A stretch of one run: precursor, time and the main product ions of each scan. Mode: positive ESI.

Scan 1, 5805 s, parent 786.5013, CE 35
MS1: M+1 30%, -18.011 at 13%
[229.2875, 128],[287.2332, 41],[313.2767, 457],[337.3979, 176],[372.9384, 28],[377.4324, 23],[379.1577, 35],[391.1496, 30],[453.1502, 25],[471.3210, 88],[489.3400, 1000],[503.6664, 49],[507.3218, 194],[513.4299, 39],[523.1854, 38],[539.3287, 163],[541.1824, 27],[557.4244, 493],[561.0950, 21],[575.5596, 440],[578.3195, 30],[595.4470, 31],[597.2645, 37],[607.4834, 25],[623.7986, 36],[633.4471, 46],[643.7018, 33],[645.3742, 21],[674.7051, 28],[678.6379, 22],[685.9572, 23],[698.3609, 21],[718.6270, 24],[751.3691, 55],[755.4938, 50],[768.0494, 72]

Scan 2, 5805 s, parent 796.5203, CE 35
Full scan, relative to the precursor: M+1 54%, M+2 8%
[262.9927, 123],[329.4045, 572],[393.0007, 123],[406.4360, 97],[415.1014, 82],[431.4111, 87],[435.1705, 146],[455.3745, 179],[459.4767, 84],[461.2700, 141],[471.3782, 140],[491.4395, 1000],[519.5386, 140],[533.6495, 79],[547.2601, 659],[553.0430, 87],[562.3998, 164],[567.1429, 171],[575.4625, 179],[579.6511, 94],[589.7404, 102],[598.2206, 87],[607.7109, 183],[611.3878, 83],[617.3536, 306],[635.2731, 202],[636.7051, 135],[651.5822, 150],[695.3787, 125],[733.8826, 97],[737.4476, 217],[744.1528, 83],[762.3158, 313],[765.1962, 98],[770.5871, 88],[779.5381, 547]

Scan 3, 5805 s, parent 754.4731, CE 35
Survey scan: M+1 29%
[242.2724, 91],[254.8222, 86],[309.2952, 135],[335.2805, 133],[367.2939, 57],[379.0082, 78],[390.9524, 57],[401.8406, 55],[455.4835, 57],[489.3801, 209],[498.5921, 123],[506.3610, 63],[508.9891, 50],[514.3771, 55],[529.4348, 55],[532.5701, 54],[539.4045, 454],[557.4553, 1000],[574.3684, 53],[575.5294, 49],[580.3458, 65],[592.3543, 316],[598.6495, 45],[614.2770, 49],[633.4315, 66],[642.4285, 51],[646.3363, 53],[654.2481, 96],[662.4768, 59],[664.8904, 59],[693.3259, 49],[696.0188, 100],[701.5519, 145],[719.1850, 94],[735.6750, 116],[736.4676, 109]

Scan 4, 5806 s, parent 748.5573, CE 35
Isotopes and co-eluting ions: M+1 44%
[225.9167, 22],[469.0856, 152],[521.5913, 24],[568.4510, 241],[585.6941, 32],[586.3658, 1000],[689.8198, 40],[712.7390, 25],[713.8884, 21],[730.6600, 68]

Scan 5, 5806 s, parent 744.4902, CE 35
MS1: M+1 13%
[275.2381, 105],[280.3266, 132],[289.0438, 99],[291.1157, 155],[308.2848, 182],[320.1935, 127],[329.1086, 137],[337.9276, 175],[393.2936, 154],[407.4811, 146],[425.1563, 97],[443.3326, 105],[449.4744, 236],[450.3881, 116],[467.3795, 143],[468.4056, 198],[486.3051, 99],[511.3159, 128],[529.3618, 454],[542.5970, 105],[547.4179, 863],[552.2272, 231],[570.2968, 110],[572.3480, 148],[581.6476, 527],[582.6012, 356],[596.5591, 168],[605.6572, 138],[630.3303, 192],[682.9619, 105],[685.6094, 183],[686.3824, 181],[690.3635, 132],[708.7935, 379],[726.5052, 1000],[727.2840, 230]

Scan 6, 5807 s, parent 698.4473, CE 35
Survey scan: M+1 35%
[335.2859, 28],[409.4257, 36],[483.4647, 112],[501.3690, 1000],[519.4012, 149],[627.2939, 38],[645.3381, 344],[663.2889, 92],[679.3771, 28],[680.2838, 24]

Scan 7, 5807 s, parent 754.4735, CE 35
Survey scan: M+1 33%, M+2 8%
[223.1854, 36],[233.1943, 35],[278.9448, 50],[312.3287, 54],[313.2313, 41],[329.0672, 68],[335.3288, 233],[380.0236, 72],[393.0319, 39],[394.2966, 47],[404.3104, 52],[423.3679, 46],[441.9861, 34],[479.9954, 52],[485.4291, 41],[489.2135, 131],[501.5245, 62],[521.2158, 50],[539.2776, 237],[557.3682, 1000],[575.2808, 303],[592.3601, 336],[608.2178, 39],[610.4442, 52],[620.6155, 41],[636.3477, 45],[647.5922, 83],[675.3869, 62],[691.4780, 77],[695.4711, 41],[701.3297, 101],[708.2213, 81],[718.5729, 47],[719.5749, 133],[736.5536, 112],[738.4770, 85]

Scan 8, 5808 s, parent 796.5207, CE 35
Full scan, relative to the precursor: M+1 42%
[232.2469, 89],[293.8942, 171],[307.3158, 116],[311.2856, 75],[323.1731, 114],[329.0982, 787],[417.1856, 75],[421.4976, 84],[467.4645, 75],[484.4267, 167],[487.4301, 131],[491.4406, 1000],[492.3462, 71],[519.5563, 247],[534.1204, 107],[547.5981, 107],[549.3823, 291],[561.4416, 135],[565.1091, 70],[573.6345, 88],[575.2674, 84],[621.4982, 343],[635.3220, 347],[643.6577, 93],[653.5248, 217],[665.6187, 89],[669.8906, 98],[679.5525, 122],[705.5797, 94],[707.3779, 126],[726.5262, 79],[737.4976, 385],[753.7784, 79],[759.9910, 251],[761.3334, 113],[779.2324, 213]

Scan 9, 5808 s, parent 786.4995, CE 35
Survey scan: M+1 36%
[227.1967, 47],[229.1697, 62],[297.1777, 67],[313.2728, 910],[327.2282, 41],[335.3697, 159],[337.3307, 385],[359.1154, 75],[395.2232, 51],[401.2469, 63],[435.2326, 87],[471.3106, 77],[483.3763, 135],[489.4520, 906],[493.1891, 96],[507.3947, 126],[539.4928, 231],[552.3975, 87],[557.3629, 504],[575.3406, 1000],[576.1009, 51],[581.6097, 51],[593.1188, 94],[614.4033, 47],[632.8923, 75],[633.5377, 52],[651.1318, 40],[712.4225, 80],[715.6239, 61],[728.6120, 77],[730.4022, 57],[742.2493, 49],[750.7998, 85],[751.8400, 264],[767.9470, 45],[768.6795, 69]

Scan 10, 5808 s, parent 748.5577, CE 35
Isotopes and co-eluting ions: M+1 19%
[469.3467, 82],[521.3389, 28],[568.4517, 226],[586.4894, 1000],[729.5778, 20],[730.4562, 27],[731.4121, 27]

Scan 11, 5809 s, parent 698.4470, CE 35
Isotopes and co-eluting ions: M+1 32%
[391.4332, 29],[409.4469, 55],[483.3599, 90],[501.3691, 1000],[519.2568, 102],[627.2510, 20],[644.8860, 52],[645.5301, 267],[663.2639, 57]

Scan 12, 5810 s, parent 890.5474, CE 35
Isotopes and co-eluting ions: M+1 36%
[336.1591, 34],[368.3573, 37],[457.4040, 29],[460.3698, 23],[466.3146, 31],[469.5306, 53],[518.4486, 28],[529.3016, 74],[531.4427, 1000],[565.5093, 50],[574.9708, 126],[576.6935, 23],[593.2239, 84],[595.3522, 92],[599.6223, 64],[613.4731, 111],[657.7460, 31],[666.1788, 170],[675.3844, 424],[681.4682, 202],[683.0446, 34],[692.9948, 56],[701.7595, 68],[707.8220, 53],[728.3963, 131],[729.3696, 39],[753.3864, 64],[779.6041, 45],[790.4548, 106],[792.5748, 28],[797.0555, 42],[827.9355, 23],[836.8531, 84],[846.3946, 67],[860.8055, 42],[872.5199, 123]

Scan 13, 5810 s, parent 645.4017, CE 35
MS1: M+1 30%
[209.1936, 58],[213.0863, 73],[227.2362, 71],[233.2659, 75],[239.1523, 88],[241.0080, 144],[257.3016, 73],[301.3608, 68],[304.2144, 65],[311.2654, 101],[315.1994, 58],[331.1761, 67],[341.2823, 100],[345.1066, 109],[351.2483, 102],[353.2804, 83],[369.4241, 350],[387.4695, 114],[415.4662, 106],[425.0265, 72],[425.7484, 64],[433.3489, 149],[443.3015, 110],[459.0007, 61],[461.2600, 363],[469.4937, 77],[471.4131, 65],[479.3533, 77],[513.3619, 64],[557.3183, 62],[574.8104, 56],[585.2213, 112],[587.3272, 68],[591.2679, 174],[609.4283, 528],[627.4797, 1000]

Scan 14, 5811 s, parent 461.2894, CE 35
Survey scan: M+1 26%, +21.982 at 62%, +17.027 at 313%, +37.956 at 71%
[165.0093, 240],[179.1299, 164],[191.1066, 253],[193.0037, 722],[196.8204, 152],[207.0988, 505],[215.1882, 557],[221.0533, 232],[225.1174, 301],[233.2841, 545],[253.0038, 104],[269.1573, 280],[276.1638, 103],[279.3024, 647],[295.0798, 260],[297.2591, 836],[300.9093, 144],[313.2709, 105],[329.2792, 199],[337.3297, 123],[346.1463, 89],[369.3456, 186],[373.3784, 185],[387.3635, 269],[391.4451, 131],[393.2439, 416],[401.4007, 709],[402.3055, 83],[403.2273, 329],[405.2859, 110],[407.4789, 83],[417.3285, 171],[419.5102, 96],[423.1281, 103],[443.1708, 1000],[444.0161, 382]

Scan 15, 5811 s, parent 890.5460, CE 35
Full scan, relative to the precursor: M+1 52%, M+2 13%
[279.3155, 34],[365.1440, 45],[374.3376, 114],[407.6907, 74],[454.2688, 135],[504.0480, 87],[513.5746, 79],[524.2138, 30],[531.4832, 1000],[554.5424, 101],[566.2179, 57],[574.0980, 98],[587.5309, 64],[592.2662, 77],[604.1401, 138],[633.4150, 34],[657.3527, 48],[659.7372, 62],[668.3604, 51],[675.4005, 494],[681.2856, 131],[715.3923, 34],[716.2169, 114],[727.5296, 101],[728.2087, 78],[754.1952, 201],[756.2525, 215],[769.7362, 24],[770.6517, 31],[802.4830, 41],[804.5550, 74],[815.4238, 58],[827.2491, 71],[830.8168, 55],[872.1433, 144],[872.7825, 73]

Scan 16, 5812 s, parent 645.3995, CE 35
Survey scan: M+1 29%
[222.9770, 50],[241.2310, 149],[262.8704, 56],[266.9798, 70],[282.9854, 56],[293.1194, 69],[305.1792, 48],[319.0612, 50],[327.2823, 62],[333.2614, 102],[341.3308, 48],[351.2725, 92],[367.2745, 51],[369.4205, 313],[371.1447, 54],[373.1767, 94],[387.1461, 137],[395.3388, 93],[407.4851, 47],[415.4211, 57],[425.2565, 51],[443.3553, 149],[459.2460, 50],[461.3257, 178],[497.1914, 55],[529.3713, 84],[553.6209, 48],[571.1796, 104],[585.6541, 51],[587.6759, 59],[591.4360, 113],[597.6234, 52],[599.4372, 75],[601.4411, 53],[609.5145, 480],[627.2722, 1000]

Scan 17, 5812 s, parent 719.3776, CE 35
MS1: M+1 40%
[250.0653, 142],[271.2967, 198],[320.6584, 140],[363.1390, 210],[441.3071, 198],[442.1118, 417],[449.2182, 146],[454.1642, 174],[461.3498, 221],[473.3400, 172],[504.2731, 146],[535.3301, 180],[539.5172, 407],[557.4762, 920],[576.4945, 211],[584.8829, 221],[585.6959, 250],[588.9551, 157],[591.3299, 187],[604.5336, 157],[616.2711, 170],[621.3763, 216],[632.6475, 181],[633.3256, 262],[645.6129, 493],[646.2182, 244],[656.8574, 153],[658.7523, 170],[660.5340, 134],[662.3169, 164],[673.6004, 193],[675.1456, 193],[688.1379, 362],[701.4016, 1000],[702.4146, 464],[707.0352, 255]

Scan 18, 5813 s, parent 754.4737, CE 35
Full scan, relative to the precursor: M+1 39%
[235.9327, 187],[251.1145, 216],[309.2105, 354],[318.3418, 117],[347.2159, 128],[349.0877, 158],[383.2443, 177],[387.3883, 163],[388.8837, 163],[402.9315, 181],[405.0810, 285],[419.2708, 186],[457.2610, 200],[469.4706, 145],[486.7300, 146],[490.2358, 163],[501.3600, 175],[509.3345, 215],[511.3168, 157],[525.4449, 122],[527.5187, 215],[535.2551, 153],[557.2546, 370],[558.5350, 1000],[563.2120, 256],[589.6423, 186],[593.4089, 343],[601.4753, 122],[605.3965, 128],[637.8503, 124],[643.7111, 134],[683.7917, 192],[695.2900, 346],[697.7660, 129],[702.5438, 134],[737.3087, 344]

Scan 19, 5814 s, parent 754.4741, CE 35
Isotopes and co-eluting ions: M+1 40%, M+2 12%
[226.9211, 276],[299.0315, 418],[323.3071, 553],[337.2681, 461],[367.1841, 289],[405.2668, 798],[447.7925, 301],[451.0593, 372],[465.5524, 314],[490.5182, 535],[495.4554, 432],[500.2736, 330],[503.5281, 277],[505.4785, 812],[522.5151, 744],[530.9272, 555],[539.4215, 509],[540.3566, 641],[557.3305, 757],[565.2537, 418],[581.3760, 342],[593.0565, 1000],[598.5092, 392],[603.4667, 288],[625.4179, 289],[643.7789, 600],[680.3403, 561],[683.2114, 277],[702.4200, 373],[709.3597, 576],[714.6080, 276],[720.3766, 588],[721.6525, 318],[723.6809, 438],[737.2105, 603],[738.0088, 848]

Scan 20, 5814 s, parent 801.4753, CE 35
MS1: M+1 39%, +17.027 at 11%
[333.2894, 177],[389.3651, 23],[465.0867, 34],[491.2817, 1000],[492.2889, 44],[551.3711, 430],[639.3452, 58],[660.2110, 21],[713.5363, 30],[714.8760, 27],[715.5297, 437],[783.4718, 26]

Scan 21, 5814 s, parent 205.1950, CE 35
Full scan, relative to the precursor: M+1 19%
[81.0258, 134],[92.9056, 21],[94.9989, 292],[97.0564, 24],[106.9457, 79],[108.9311, 395],[111.0264, 20],[120.9769, 574],[123.0592, 135],[135.0012, 415],[149.0370, 1000],[163.1250, 194],[177.0821, 39],[187.0912, 21]

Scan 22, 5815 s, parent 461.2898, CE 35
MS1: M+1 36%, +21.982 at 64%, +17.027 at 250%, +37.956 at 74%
[191.1812, 84],[193.0098, 973],[207.0298, 631],[208.7599, 204],[224.9339, 251],[232.9995, 132],[244.9908, 84],[251.2051, 435],[255.0822, 192],[257.2672, 215],[269.2906, 146],[275.0665, 212],[279.1893, 297],[283.0807, 91],[297.2872, 257],[318.1110, 254],[331.1096, 129],[335.3119, 126],[345.2878, 185],[349.2322, 199],[353.1457, 109],[369.4408, 324],[375.4558, 118],[387.1857, 119],[391.8618, 97],[399.3986, 211],[401.1409, 199],[405.3562, 152],[412.2193, 170],[413.4596, 96],[415.1706, 135],[417.2285, 174],[421.0976, 292],[424.8252, 161],[443.2419, 1000],[444.1069, 224]

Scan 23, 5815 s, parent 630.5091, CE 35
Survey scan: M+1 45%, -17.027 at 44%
[202.0148, 22],[272.3213, 22],[311.2664, 25],[333.1078, 25],[335.3860, 80],[336.2500, 42],[369.2761, 22],[426.9227, 21],[465.4565, 21],[503.0045, 28],[505.4916, 30],[519.4409, 33],[522.6656, 41],[541.5834, 21],[543.2924, 27],[571.1243, 31],[571.7619, 38],[573.3211, 50],[595.6435, 75],[596.4760, 127],[613.3948, 240],[614.4367, 1000]

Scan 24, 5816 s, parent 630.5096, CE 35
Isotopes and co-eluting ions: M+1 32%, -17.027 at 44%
[259.1989, 26],[335.2978, 115],[337.3036, 42],[503.3761, 27],[521.4062, 21],[539.5227, 22],[595.4615, 154],[612.1902, 39],[613.5797, 1000]

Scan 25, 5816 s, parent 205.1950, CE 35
[81.0318, 124],[94.9495, 311],[107.0376, 92],[109.0959, 337],[121.0491, 585],[123.0935, 146],[135.0068, 434],[149.0451, 1000],[163.1216, 135],[177.1100, 34]

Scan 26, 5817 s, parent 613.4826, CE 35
[201.2328, 45],[285.2222, 36],[297.2432, 41],[299.2488, 67],[305.3345, 127],[313.2696, 37],[323.3128, 84],[327.1539, 51],[333.2151, 35],[337.3726, 94],[355.1289, 55],[361.2516, 59],[383.4562, 79],[409.2023, 43],[411.2773, 73],[423.3389, 36],[425.3644, 37],[435.3330, 52],[437.3768, 57],[465.5356, 57],[475.3903, 51],[481.3019, 34],[487.3843, 77],[489.3846, 68],[501.4488, 61],[503.4199, 88],[517.4701, 45],[521.3367, 174],[529.3233, 55],[539.5224, 195],[557.5335, 73],[559.6265, 41],[571.3265, 38],[577.2584, 37],[578.4094, 37],[595.3848, 1000]

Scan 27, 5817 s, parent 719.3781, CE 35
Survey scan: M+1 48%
[235.1952, 196],[303.2583, 122],[373.3022, 160],[439.3025, 122],[441.2479, 657],[442.3681, 152],[448.2354, 130],[451.5391, 200],[461.3008, 117],[466.8559, 170],[469.2154, 153],[490.4797, 300],[515.7214, 111],[522.8865, 140],[530.6678, 153],[536.2009, 105],[545.4738, 105],[547.1116, 100],[557.5489, 1000],[558.5318, 295],[584.5026, 145],[585.5438, 422],[588.2094, 109],[589.1569, 170],[617.3419, 119],[629.5320, 114],[638.4393, 110],[645.6796, 166],[660.4109, 139],[661.9628, 141],[662.6633, 160],[666.4327, 122],[674.3140, 105],[701.4976, 916],[702.5760, 768],[710.6286, 109]

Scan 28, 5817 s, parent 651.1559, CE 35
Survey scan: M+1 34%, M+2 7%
[271.0530, 1000],[272.1608, 782],[379.3196, 27],[398.3164, 27],[405.3225, 30],[434.1489, 56],[457.8854, 22],[475.0474, 28],[476.2125, 42],[477.4554, 22],[519.2224, 324],[520.1866, 569],[563.6482, 24],[566.1736, 25],[608.3661, 33],[633.3931, 94],[634.4265, 73]

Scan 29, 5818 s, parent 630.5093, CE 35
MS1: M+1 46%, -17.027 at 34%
[333.2906, 52],[335.3190, 162],[337.2836, 99],[539.3912, 27],[595.5255, 149],[613.3990, 1000]

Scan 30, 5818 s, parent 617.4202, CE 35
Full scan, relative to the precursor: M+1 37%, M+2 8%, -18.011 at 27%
[181.1287, 48],[195.1459, 90],[221.0406, 147],[229.2205, 47],[233.1154, 87],[255.1101, 53],[266.0205, 50],[291.3126, 103],[303.2276, 52],[307.2661, 88],[360.3448, 89],[374.4128, 138],[392.2504, 89],[401.2495, 53],[414.4343, 52],[423.4893, 59],[428.2673, 88],[432.2169, 72],[444.2843, 42],[472.3175, 64],[480.3792, 66],[485.8051, 79],[500.4529, 134],[518.1648, 84],[526.3897, 162],[544.1763, 45],[558.6831, 59],[560.3932, 62],[564.6152, 54],[574.4283, 63],[582.2872, 200],[583.1600, 63],[599.8027, 323],[600.5135, 1000],[601.2791, 52],[603.6320, 57]

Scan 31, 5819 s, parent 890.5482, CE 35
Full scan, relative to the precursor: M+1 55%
[270.9514, 113],[277.1621, 107],[297.3545, 128],[369.0970, 123],[403.2229, 136],[405.3482, 178],[441.1989, 128],[443.3428, 122],[519.4528, 274],[531.3966, 391],[532.5045, 376],[537.2072, 167],[549.6797, 202],[553.6737, 161],[563.5735, 200],[577.2436, 105],[599.4026, 139],[613.5036, 707],[618.5567, 176],[619.6616, 112],[622.6489, 186],[627.3599, 468],[673.1135, 120],[675.2691, 168],[676.4118, 706],[681.4562, 1000],[691.5574, 259],[693.8603, 97],[699.6120, 184],[720.5458, 176],[729.4675, 191],[742.4495, 121],[833.8573, 112],[838.2962, 96],[845.1950, 192],[873.1617, 99]

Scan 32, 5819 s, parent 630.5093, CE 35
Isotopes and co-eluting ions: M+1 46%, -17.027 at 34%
[211.1569, 31],[253.0897, 31],[258.8622, 21],[262.0821, 25],[268.7236, 27],[276.2305, 26],[291.3091, 28],[299.1607, 20],[307.1367, 20],[335.4103, 80],[337.3849, 35],[399.3090, 22],[433.1675, 21],[445.4131, 27],[496.2960, 24],[498.7990, 27],[504.5237, 22],[539.9746, 42],[543.4703, 77],[544.5641, 21],[575.3367, 25],[595.2518, 30],[596.5276, 151],[599.0911, 41],[613.2726, 156],[614.4630, 1000],[615.1031, 21]

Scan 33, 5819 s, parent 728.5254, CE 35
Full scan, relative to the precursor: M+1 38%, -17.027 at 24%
[224.9008, 112],[279.1010, 94],[293.0054, 73],[317.0510, 93],[341.1577, 110],[401.3811, 122],[425.8806, 65],[443.7033, 57],[461.2238, 169],[476.3755, 73],[484.9493, 61],[513.4158, 258],[531.5231, 354],[556.4595, 57],[559.3066, 94],[579.7498, 77],[598.9607, 252],[599.7119, 698],[603.2786, 187],[609.3915, 66],[610.7253, 73],[621.5295, 191],[628.3514, 69],[631.5238, 74],[634.2245, 94],[657.1563, 245],[668.5818, 93],[669.7368, 61],[673.6102, 122],[679.7493, 109],[687.6678, 206],[693.3129, 154],[694.5172, 70],[700.6696, 94],[710.7794, 1000],[711.5325, 233]

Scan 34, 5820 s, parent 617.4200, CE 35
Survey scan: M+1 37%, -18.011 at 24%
[184.1823, 68],[204.1927, 65],[209.0481, 56],[212.7709, 59],[221.2094, 104],[222.0962, 56],[225.2480, 72],[237.1450, 131],[245.0149, 64],[272.2392, 59],[300.1152, 47],[301.3328, 72],[309.3262, 48],[311.2964, 62],[313.3217, 61],[348.2953, 63],[356.6704, 76],[361.2502, 58],[363.1631, 77],[380.1997, 58],[390.2285, 48],[406.7176, 72],[416.8690, 118],[490.3713, 52],[508.7715, 72],[515.0962, 51],[520.6776, 60],[526.3379, 55],[538.4056, 51],[544.4169, 107],[551.0951, 96],[567.4337, 63],[572.2301, 105],[582.3014, 147],[600.2790, 1000],[601.2592, 86]

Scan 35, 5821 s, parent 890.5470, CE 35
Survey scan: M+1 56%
[305.1056, 167],[307.2469, 124],[323.2366, 159],[358.3379, 188],[373.2300, 200],[395.3770, 147],[421.2432, 153],[437.2521, 285],[449.3913, 125],[497.1863, 148],[514.9697, 190],[517.4017, 191],[531.2729, 118],[532.6077, 290],[554.5631, 94],[559.2963, 129],[563.4226, 183],[613.2769, 1000],[645.4120, 148],[658.3212, 125],[661.2580, 184],[676.4161, 312],[679.3636, 124],[681.7773, 205],[693.2137, 106],[709.0476, 627],[756.4899, 219],[757.4017, 358],[761.4000, 254],[775.7143, 106],[788.5574, 150],[796.8961, 136],[802.9402, 129],[832.0427, 106],[833.8560, 363],[855.1935, 125]

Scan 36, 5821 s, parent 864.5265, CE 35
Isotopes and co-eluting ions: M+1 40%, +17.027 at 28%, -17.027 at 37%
[310.2463, 187],[438.6950, 179],[474.1411, 57],[499.0649, 167],[507.2900, 81],[511.6804, 107],[517.3072, 54],[573.2591, 147],[584.8398, 101],[585.5937, 174],[599.6379, 87],[624.2785, 61],[648.4227, 48],[665.3112, 194],[667.2726, 141],[682.8673, 134],[684.3910, 68],[701.9229, 89],[717.1428, 54],[730.5165, 107],[763.4019, 54],[788.6453, 127],[801.5008, 68],[804.1699, 406],[805.4917, 94],[818.3177, 101],[834.6974, 160],[846.7252, 717],[847.3408, 1000]

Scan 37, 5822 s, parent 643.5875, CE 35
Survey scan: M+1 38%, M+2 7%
[210.9708, 342],[248.1970, 221],[265.2654, 213],[286.9653, 330],[296.6743, 169],[301.2454, 255],[341.1694, 180],[342.2796, 297],[353.1122, 275],[355.3496, 245],[372.1907, 256],[373.1741, 352],[377.2219, 489],[436.8662, 254],[447.3678, 254],[459.3846, 780],[488.6812, 254],[511.0953, 233],[513.4540, 222],[522.8566, 299],[529.5690, 302],[531.3367, 254],[555.3240, 376],[557.8619, 335],[580.9885, 194],[584.5411, 352],[590.8977, 453],[594.7611, 797],[606.7454, 227],[608.9894, 869],[610.3938, 179],[611.5322, 397],[613.1747, 282],[616.1576, 380],[626.4124, 957],[627.3240, 1000]

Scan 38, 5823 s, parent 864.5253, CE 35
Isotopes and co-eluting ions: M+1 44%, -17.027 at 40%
[396.2993, 138],[414.9333, 139],[485.3613, 106],[488.4097, 294],[492.5621, 132],[493.3291, 105],[496.1443, 376],[506.5969, 274],[530.3726, 138],[539.2761, 104],[550.0551, 251],[628.7585, 222],[674.0147, 198],[679.3792, 149],[683.1612, 493],[684.1031, 93],[703.5773, 104],[723.6062, 175],[731.2547, 116],[766.4168, 275],[781.1489, 104],[790.4006, 268],[802.7936, 149],[803.4772, 222],[806.8707, 411],[829.1354, 342],[830.5368, 195],[832.1622, 244],[846.4650, 757],[847.3421, 1000]

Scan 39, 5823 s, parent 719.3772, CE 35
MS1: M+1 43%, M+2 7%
[222.8303, 33],[235.2902, 37],[312.2490, 41],[357.2314, 52],[359.4182, 48],[387.3800, 46],[426.6984, 33],[431.3256, 34],[441.2402, 188],[447.3640, 48],[461.6514, 37],[494.4207, 36],[503.0970, 61],[507.2898, 49],[535.2208, 103],[539.6717, 59],[545.3062, 35],[547.2708, 68],[557.4229, 380],[566.1339, 50],[575.1490, 45],[583.3777, 316],[584.4418, 1000],[585.3669, 63],[587.0094, 37],[603.1213, 46],[609.0888, 34],[637.3163, 33],[657.6696, 42],[659.5022, 102],[661.0370, 41],[665.3773, 35],[683.3895, 112],[687.3062, 40],[700.5752, 158],[701.5235, 382]

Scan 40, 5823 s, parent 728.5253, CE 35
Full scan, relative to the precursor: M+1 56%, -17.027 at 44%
[206.0917, 134],[281.2850, 74],[345.3888, 78],[378.2723, 85],[387.4650, 63],[432.3800, 73],[440.4338, 71],[443.2606, 82],[444.3212, 134],[449.1541, 98],[456.9935, 85],[472.4446, 78],[482.6525, 116],[504.8014, 128],[513.6738, 63],[531.4395, 191],[536.3073, 150],[546.6733, 90],[582.2126, 64],[584.5174, 81],[599.5911, 1000],[606.3597, 129],[624.2348, 70],[626.2736, 67],[639.1498, 85],[644.4776, 70],[668.4330, 114],[669.9273, 198],[673.5851, 66],[675.5059, 169],[678.8616, 121],[684.3500, 67],[692.6906, 126],[696.2816, 103],[709.6033, 374],[710.4492, 157]

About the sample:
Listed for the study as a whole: Petroselinum crispum, blank sample
Instrument: LTQ-FT (Thermo Fisher Scientific)
Sample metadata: tissue: shoot; cultivar: Paramount; organism: Petroselinum crispum; treatment: greenhouse grown, 34S labeled
Title: LC-MS analysis of parsley
